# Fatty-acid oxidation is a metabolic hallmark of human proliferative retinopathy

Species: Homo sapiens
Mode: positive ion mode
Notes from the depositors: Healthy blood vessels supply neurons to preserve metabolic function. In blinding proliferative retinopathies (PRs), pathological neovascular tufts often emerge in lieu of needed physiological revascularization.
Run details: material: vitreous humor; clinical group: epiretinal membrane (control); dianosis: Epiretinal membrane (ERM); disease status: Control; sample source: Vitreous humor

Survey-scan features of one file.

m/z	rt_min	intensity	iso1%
341.352	6.29	2.3e5	36
235.195	6.29	2.2e5	-
86.096	6.30	2.2e5	-
86.095	6.30	4.1e5	13
191.164	6.30	2.0e5	-
234.770	6.30	1.8e5	28
207.149	6.30	1.7e5	-
536.165	6.30	1.6e5	-
338.129	6.30	1.5e5	-
233.438	6.30	1.2e5	-
236.178	6.31	2.0e6	19
86.096	6.31	1.7e6	3
235.590	6.31	5.7e5	20
236.190	6.31	4.5e5	-
305.158	6.31	3.9e5	-
234.773	6.31	3.4e5	-
257.162	6.31	2.7e5	-
74.068	6.31	1.5e5	-
119.085	6.31	1.2e5	-
89.060	6.32	2.2e6	-
364.121	6.32	7.7e5	-
162.076	6.32	2.7e5	-
114.066	6.32	2.7e5	-
126.022	6.32	2.1e5	-
623.452	6.32	2.1e5	98
202.068	6.32	1.7e5	-
118.086	6.32	1.3e5	-
154.072	6.34	3.4e5	-
206.046	6.36	1.6e5	-
141.959	6.38	1.7e6	-
114.091	6.39	1.7e6	-
118.065	6.39	8.0e5	-
217.107	6.39	6.8e5	-
165.113	6.39	5.7e5	-
262.238	6.39	2.1e5	-
205.079	6.39	1.5e5	-
171.149	6.40	1.7e6	-
124.087	6.41	1.6e6	-
100.050	6.41	4.7e5	-
250.178	6.41	3.0e5	-
